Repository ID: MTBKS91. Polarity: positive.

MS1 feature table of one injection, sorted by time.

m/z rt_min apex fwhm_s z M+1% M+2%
578.187 6.01 3.1e4 6 - - -
686.265 6.01 2.6e4 4 - - -
399.326 6.02 2.9e5 13 1 20 -
1367.609 6.02 2.6e5 8 1 68 67
1251.541 6.02 2.4e5 8 1 57 -
692.290 6.02 2.0e5 9 2 71 -
690.344 6.02 1.9e5 9 2 62 -
1235.568 6.02 1.9e5 9 1 61 -
490.353 6.02 1.5e5 7 1 27 -
761.468 6.02 1.2e5 6 1 32 -
401.341 6.02 1.0e5 7 1 31 -
599.415 6.02 8.5e4 8 1 40 -
901.479 6.02 7.7e4 7 1 52 -
574.374 6.02 7.3e4 15 1 32 -
563.394 6.02 5.9e4 6 - - -
703.787 6.02 5.4e4 9 1 49 -
624.323 6.02 4.9e4 8 2 46 -
419.352 6.02 4.8e4 6 - - -
151.407 6.02 4.5e4 7 - - -
529.263 6.02 3.9e4 13 - - -
100.723 6.02 3.8e4 6 - - -
151.519 6.02 3.2e4 6 - - -
723.807 6.02 3.0e4 7 - - -
751.385 6.02 2.6e4 8 - - -
1165.563 6.02 2.6e4 5 1 54 -
911.461 6.02 2.5e4 9 - - -
264.207 6.04 1.1e5 7 - - -
683.846 6.04 9.1e4 9 2 67 -
692.821 6.04 8.8e4 8 2 57 -
563.294 6.04 7.7e4 9 2 62 -
498.254 6.04 6.2e4 7 - - -
304.199 6.04 5.0e4 7 - - -
626.269 6.04 4.8e4 8 2 56 -
1252.595 6.04 4.1e4 8 1 47 -
481.113 6.04 3.9e4 13 - - -
595.384 6.04 3.8e4 8 - - -
796.447 6.04 3.1e4 11 - - -
695.301 6.04 3.0e4 5 - - -
581.404 6.04 2.9e4 5 - - -
927.433 6.04 2.9e4 13 - - -
592.384 6.06 2.6e5 17 - - -
694.305 6.06 1.0e5 8 2 62 -
1365.170 6.06 7.5e4 9 1 50 -
435.406 6.06 4.9e4 9 - - -
700.808 6.06 4.2e4 9 2 68 -
1217.616 6.06 3.4e4 10 1 65 -
526.786 6.06 2.9e4 13 2 62 -
1317.133 6.06 2.6e4 15 - - -
320.173 6.06 2.5e4 6 - - -
1237.583 6.07 1.6e5 10 1 60 24
1253.557 6.07 1.5e5 10 1 62 24
567.171 6.07 1.3e5 7 1 30 -
1050.548 6.07 1.0e5 8 - - -
430.331 6.07 6.1e4 15 - - -
614.226 6.07 5.8e4 7 1 35 -
147.738 6.07 5.1e4 7 - - -
288.639 6.07 4.8e4 6 2 35 -
133.067 6.07 4.7e4 8 - - -
691.347 6.07 4.2e4 10 - - -
598.253 6.07 4.1e4 7 - - -
614.328 6.07 4.0e4 8 2 84 -
1233.627 6.07 3.3e4 12 - - -
147.850 6.07 2.8e4 6 - - -
696.308 6.07 2.7e4 10 2 78 -
533.283 6.09 1.0e5 17 2 49 -
1299.149 6.09 6.5e4 9 1 52 -
1299.651 6.09 4.9e4 10 - - -
673.833 6.09 4.4e4 9 2 69 -
555.311 6.09 4.0e4 5 - - -
677.336 6.09 3.5e4 19 - - -
679.351 6.09 3.5e4 13 - - -
688.281 6.09 3.5e4 9 - - -
704.294 6.11 4.1e4 11 - - -
1048.533 6.13 1.0e5 20 1 55 -
293.211 6.13 7.2e4 8 - - -
695.324 6.13 2.9e4 14 - - -
655.273 6.14 1.1e5 7 1 25 -
593.388 6.14 7.2e4 18 - - -
275.200 6.14 6.8e4 8 - - -
639.299 6.16 1.1e5 7 1 27 -
727.282 6.16 9.3e4 17 1 29 -
715.237 6.16 8.4e4 9 1 32 -
699.264 6.16 8.1e4 9 1 34 -
1087.472 6.16 6.5e4 7 1 57 -
909.111 6.16 4.7e4 9 - - -
1071.499 6.16 4.7e4 7 1 57 -
765.238 6.16 3.5e4 18 - - -
207.159 6.16 3.3e4 6 - - -
535.761 6.16 3.2e4 17 - - -
961.371 6.16 2.9e4 7 - - -
1075.530 6.18 1.2e5 8 1 57 19
552.234 6.18 1.1e5 9 1 28 -
1091.505 6.18 1.0e5 9 1 55 22
909.612 6.18 8.8e4 10 2 76 -
909.361 6.18 7.6e4 8 2 108 -
747.264 6.18 5.0e4 8 1 41 -
731.290 6.18 4.5e4 8 1 38 -
209.153 6.18 4.1e4 18 - - -
757.437 6.18 3.2e4 10 1 44 -
557.293 6.18 3.0e4 8 - - -
573.267 6.18 2.9e4 7 - - -
546.251 6.18 2.9e4 7 - - -
439.196 6.19 1.7e5 7 1 17 -
1089.488 6.19 1.2e5 8 1 45 -
1053.547 6.19 1.1e5 8 1 57 -
1073.515 6.19 1.0e5 8 1 51 -
1364.871 6.19 9.2e4 8 3 240 -
191.143 6.19 9.1e4 8 - - -
248.165 6.19 5.6e4 7 - - -
1023.904 6.19 3.0e4 7 - - -
479.189 6.21 2.7e5 7 1 18 -
415.173 6.21 5.0e4 7 - - -
1103.525 6.21 3.8e4 8 1 50 -
609.798 6.21 3.7e4 9 2 78 -
133.101 6.21 3.6e4 7 - - -
421.186 6.21 3.3e4 7 - - -
399.199 6.21 3.3e4 7 - - -
617.785 6.21 3.3e4 6 - - -
537.124 6.21 3.3e4 9 - - -
672.381 6.21 3.0e4 8 1 53 -
1211.812 6.21 2.9e4 7 3 202 -
760.396 6.21 2.6e4 14 - - -
559.085 6.23 2.5e5 6 1 17 -
431.316 6.23 1.5e5 7 1 26 -
543.111 6.23 1.2e5 7 1 24 -
739.426 6.23 1.0e5 10 1 39 -
1024.406 6.23 9.3e4 9 2 74 -
1024.156 6.23 7.7e4 9 2 127 -
593.369 6.23 3.4e4 9 - - -
616.075 6.23 3.1e4 7 - - -
153.018 6.24 2.2e5 6 - - -
1063.532 6.24 2.1e5 8 1 56 -
1196.606 6.24 1.0e5 7 1 54 -
607.320 6.24 5.5e4 6 2 65 -
600.103 6.24 5.4e4 7 1 37 -
1044.537 6.24 4.5e4 7 1 54 -
612.323 6.24 4.0e4 9 - - -
563.098 6.24 3.5e4 8 - - -
140.011 6.24 3.1e4 13 - - -
271.060 6.24 2.9e4 6 - - -
591.093 6.24 2.8e4 8 - - -
375.155 6.24 2.8e4 7 - - -
1035.537 6.26 2.6e5 8 1 58 16
576.390 6.26 1.3e5 9 1 28 -
807.345 6.26 1.1e5 7 1 52 -
1032.537 6.26 9.5e4 8 - - -
403.092 6.26 9.4e4 9 1 26 -
969.398 6.26 8.6e4 6 1 46 -
1223.379 6.26 6.2e4 5 1 46 -
385.082 6.26 3.3e4 9 - - -
649.250 6.26 3.3e4 8 - - -
1137.377 6.26 3.2e4 6 1 82 -
1098.570 6.26 2.6e4 12 1 96 -
703.255 6.27 1.7e5 7 1 35 -
647.271 6.27 1.4e5 7 1 27 -
711.287 6.27 1.2e5 7 1 37 -
522.224 6.27 1.1e5 6 1 32 -
1379.570 6.27 9.5e4 6 1 59 28
1395.536 6.27 7.7e4 5 1 77 -
359.126 6.27 6.7e4 8 2 37 -
709.272 6.27 6.2e4 17 1 39 -
732.209 6.27 5.8e4 7 - - -
733.216 6.27 5.8e4 8 1 27 -
1166.596 6.27 5.2e4 7 1 64 -
1357.589 6.27 4.7e4 5 1 69 -
525.286 6.27 4.6e4 8 2 56 -
1055.564 6.27 4.4e4 6 1 47 -
459.223 6.27 4.3e4 5 - - -
169.825 6.27 4.1e4 7 - - -
800.371 6.27 3.9e4 9 - - -
749.263 6.27 3.8e4 17 - - -
733.268 6.27 3.7e4 10 - - -
698.270 6.27 3.6e4 7 2 85 -
490.198 6.27 3.5e4 7 - - -
282.206 6.27 3.3e4 6 - - -
749.243 6.27 3.3e4 8 - - -
812.312 6.27 3.3e4 6 2 87 -
684.466 6.27 2.8e4 7 - - -
674.187 6.27 2.7e4 7 - - -
526.218 6.27 2.6e4 9 - - -
497.178 6.27 2.6e4 10 - - -
118.507 6.29 2.6e5 8 - - -
1101.087 6.29 2.0e5 5 2 128 -
1082.575 6.29 1.2e5 6 1 52 -
1092.559 6.29 9.6e4 12 1 63 22
118.618 6.29 8.3e4 8 - - -
555.297 6.29 6.9e4 13 2 62 -
506.192 6.29 6.5e4 10 1 28 -
592.315 6.29 5.3e4 7 2 70 -
1185.595 6.29 4.9e4 5 2 85 -
1233.129 6.29 3.7e4 5 - - -
545.257 6.29 3.0e4 9 - - -
379.639 6.29 2.9e4 11 - - -
357.144 6.29 2.8e4 8 - - -
636.411 6.31 2.6e5 12 1 34 -
733.248 6.31 2.1e5 16 1 44 7
717.272 6.31 1.8e5 16 1 38 83
903.495 6.31 1.3e5 8 1 41 -
474.358 6.31 8.0e4 12 1 25 -
1087.530 6.31 5.9e4 10 1 56 -
544.269 6.31 5.7e4 9 2 53 -
389.290 6.31 4.0e4 7 - - -
559.734 6.31 3.8e4 9 - - -
1066.515 6.31 2.8e4 7 - - -
561.256 6.32 2.3e5 10 2 58 -
464.230 6.32 8.3e4 8 2 54 -
591.335 6.32 7.7e4 12 1 24 -
679.261 6.32 6.4e4 7 1 59 -
575.254 6.32 5.4e4 9 2 79 -
531.257 6.32 5.1e4 10 - - -
560.237 6.32 5.0e4 8 - - -
515.283 6.32 3.5e4 10 - - -
471.225 6.32 2.9e4 11 - - -
765.400 6.32 2.7e4 8 - - -
552.250 6.32 2.6e4 7 2 61 -
618.292 6.34 2.3e5 11 1 28 6
607.309 6.34 7.1e4 11 - - -
349.071 6.34 4.1e4 11 - - -
960.516 6.34 3.6e4 9 1 58 -
551.140 6.34 3.4e4 7 - - -
1103.504 6.34 3.2e4 10 1 53 -
1046.553 6.34 2.9e4 8 1 55 -
540.225 6.34 2.7e4 12 - - -
474.234 6.34 2.6e4 12 - - -
638.281 6.36 1.8e5 7 1 31 -
496.276 6.36 1.1e5 8 1 20 -
488.337 6.36 7.0e4 9 1 31 -
122.839 6.36 4.5e4 9 - - -
476.228 6.36 4.2e4 7 - - -
501.231 6.36 4.1e4 8 - - -
552.198 6.36 3.9e4 7 - - -
489.152 6.36 3.3e4 6 - - -
289.143 6.36 3.2e4 6 - - -
590.405 6.36 2.6e4 7 - - -
562.286 6.37 4.8e4 8 2 44 -
466.229 6.37 2.6e4 8 - - -
526.294 6.39 2.1e5 7 2 46 -
531.184 6.39 1.7e5 8 1 26 -
515.210 6.39 1.3e5 6 1 21 68
510.255 6.39 1.3e5 6 1 16 -
528.771 6.39 8.6e4 7 2 41 -
536.758 6.39 6.4e4 8 2 57 -
293.211 6.39 5.7e4 15 - - -
1224.631 6.39 4.4e4 6 2 153 -
925.419 6.39 3.1e4 7 - - -
624.265 6.39 3.0e4 7 - - -
564.764 6.39 2.9e4 8 2 69 -
416.352 6.40 2.9e5 11 1 28 -
609.288 6.40 2.1e5 7 1 23 4
342.134 6.40 1.1e5 6 1 17 -
130.159 6.40 6.2e4 22 - - -
1322.184 6.40 4.2e4 8 3 163 -
992.642 6.40 3.1e4 7 2 87 -
365.320 6.40 3.0e4 8 - - -
545.384 6.42 2.7e5 8 1 24 -
685.301 6.42 2.3e5 7 2 59 -
401.341 6.42 1.7e5 9 1 24 -
1353.630 6.42 1.7e5 8 1 67 -
1369.604 6.42 1.2e5 8 1 57 -
713.278 6.42 1.0e5 8 1 40 -
677.426 6.42 7.4e4 8 1 33 -
515.373 6.42 7.0e4 8 1 25 -
1054.579 6.42 5.8e4 8 1 51 -
900.495 6.42 3.3e4 8 - - -
324.301 6.42 2.9e4 11 - - -
697.304 6.44 6.9e4 10 1 33 -
1217.637 6.44 6.1e4 9 - - -
692.349 6.44 5.3e4 7 1 33 -
437.421 6.44 4.8e4 8 1 28 -
892.526 6.44 3.9e4 10 - - -
713.447 6.44 3.5e4 8 - - -
1349.177 6.44 3.4e4 5 1 66 -
927.436 6.46 5.0e4 8 1 48 -
911.461 6.46 3.5e4 8 1 38 -
922.537 6.46 2.7e4 10 - - -
932.338 6.46 2.6e4 8 1 66 -
460.182 6.47 2.2e5 7 1 16 -
481.111 6.47 2.1e5 6 1 14 -
465.137 6.47 1.3e5 7 1 15 -
731.233 6.47 1.2e5 7 1 32 -
675.266 6.47 4.5e4 10 1 32 -
462.750 6.47 3.3e4 9 2 59 -
715.259 6.49 9.2e4 7 1 37 -
1216.632 6.49 7.9e4 9 - - -
331.205 6.49 3.3e4 7 - - -
337.139 6.49 2.9e4 7 - - -
275.201 6.51 1.5e5 13 1 17 -
446.166 6.51 1.0e5 6 1 14 -
1221.589 6.51 7.5e4 12 1 60 25
513.267 6.51 5.3e4 13 1 19 -
725.299 6.51 4.5e4 8 1 40 -
741.273 6.51 4.4e4 8 1 35 -
784.396 6.51 4.4e4 14 1 39 -
467.095 6.51 3.4e4 6 - - -
719.325 6.51 3.3e4 8 - - -
523.254 6.51 2.8e4 7 - - -
703.351 6.51 2.6e4 8 1 35 -
209.201 6.52 1.4e5 10 1 10 -
385.346 6.52 1.3e5 8 1 21 -
1350.685 6.52 9.9e4 13 1 59 21
619.280 6.52 7.0e4 8 2 61 -
529.241 6.52 6.4e4 14 1 24 -
887.500 6.52 5.3e4 10 1 54 16
131.289 6.52 4.3e4 5 - - -
508.312 6.52 3.9e4 6 - - -
846.308 6.52 3.4e4 7 1 47 -
778.349 6.52 3.0e4 9 - - -
720.343 6.52 2.7e4 7 - - -
403.092 6.54 2.0e5 8 1 16 -
1237.562 6.54 7.0e4 11 1 51 -
1355.642 6.54 6.1e4 14 1 71 26
821.324 6.54 4.5e4 9 1 49 -
1371.615 6.54 4.0e4 13 1 65 29
411.199 6.54 3.6e4 7 - - -
427.173 6.54 3.3e4 7 - - -
638.281 6.56 5.5e4 7 - - -
1046.553 6.56 3.5e4 7 1 52 -
686.810 6.56 3.2e4 8 - - -
451.100 6.58 2.2e5 6 1 14 -
590.405 6.58 5.2e4 7 1 34 -
392.288 6.58 2.7e4 100 - - -
171.152 6.59 2.8e4 10 - - -
748.302 6.61 1.5e5 7 1 30 -
451.123 6.63 1.2e5 6 1 20 -
588.265 6.63 6.6e4 7 1 30 -
540.291 6.63 5.8e4 7 2 45 -
1062.547 6.63 4.6e4 8 1 45 15
466.265 6.63 3.1e4 16 - - -
136.021 6.63 2.7e4 54 - - -
102.034 6.65 2.0e5 68 - - -
606.400 6.65 9.5e4 8 1 34 -
425.157 6.65 4.0e4 7 1 19 -
102.013 6.65 3.5e4 61 - - -
289.071 6.65 2.8e4 8 - - -
409.183 6.65 2.8e4 7 - - -
487.194 6.66 7.2e4 12 1 17 -
1307.552 6.66 3.8e4 7 1 78 35
113.964 6.68 4.9e4 45 - - -
122.081 6.68 3.3e4 65 - - -
1048.568 6.70 2.7e5 7 1 54 14
533.301 6.70 2.4e5 7 2 60 -
430.368 6.70 1.4e5 7 1 24 -
535.779 6.70 1.2e5 7 2 52 -
543.766 6.70 8.6e4 7 2 67 -
149.023 6.70 5.5e4 78 - - -
607.202 6.70 3.9e4 10 1 31 -
144.065 6.74 3.4e4 104 - - -
139.018 6.75 1.7e5 37 - - -
158.003 6.75 1.3e5 96 - - -
130.008 6.75 4.4e4 47 - - -
394.207 6.75 3.8e4 9 1 15 -
111.039 6.75 3.0e4 48 - - -
463.437 6.77 1.9e5 10 1 22 -
232.222 6.77 6.8e4 9 2 22 -
199.029 6.77 5.0e4 52 - - -
865.382 6.79 7.1e4 7 1 36 -
844.453 6.79 7.0e4 7 1 44 9
849.409 6.79 4.5e4 7 1 37 -
531.257 6.79 2.9e4 9 1 26 -
493.220 6.81 1.5e5 8 1 18 4
118.086 6.81 1.2e5 45 - - -
784.396 6.81 7.0e4 8 1 36 7
279.093 6.81 3.3e4 99 - - -
477.246 6.83 7.9e4 7 1 20 -
110.020 6.83 4.9e4 37 - - -
352.094 6.84 2.7e4 7 - - -
169.977 6.86 1.1e5 53 - - -
247.133 6.86 5.5e4 8 1 12 -
834.576 6.88 6.4e4 9 - - -
970.940 6.88 5.3e4 10 2 66 -
182.985 6.88 4.6e4 48 - - -
956.434 6.90 8.7e4 10 2 99 -
700.271 6.90 8.2e4 8 1 27 -
834.176 6.90 7.8e4 8 1 26 -
834.376 6.90 7.6e4 9 1 14 -
1043.219 6.90 7.4e4 9 - - -
239.212 6.90 6.4e4 7 - - -
748.302 6.90 5.8e4 7 1 28 -
834.776 6.90 5.7e4 9 - - -
594.400 6.90 5.4e4 8 1 33 -
970.690 6.90 4.8e4 9 2 101 -
1042.217 6.90 4.5e4 10 - - -
956.183 6.90 4.5e4 9 - - -
432.347 6.90 4.3e4 8 1 24 -
765.750 6.90 3.2e4 8 - - -
834.977 6.90 2.7e4 9 - - -
470.748 6.90 2.6e4 7 2 36 -
918.505 6.92 1.7e5 8 1 47 14
1042.718 6.92 1.3e5 9 1 19 -
956.685 6.92 1.2e5 8 1 19 -
1042.468 6.92 8.1e4 9 2 122 -
957.185 6.92 6.8e4 9 - - -
843.285 6.92 6.5e4 12 1 36 -
928.163 6.92 3.7e4 10 2 98 -
765.550 6.92 3.1e4 8 - - -
833.975 6.92 2.8e4 9 - - -
289.071 6.94 1.5e5 8 1 9 -
928.414 6.94 4.2e4 10 2 67 -
827.311 6.94 3.9e4 12 1 43 -
1010.703 6.95 8.1e4 10 1 15 -
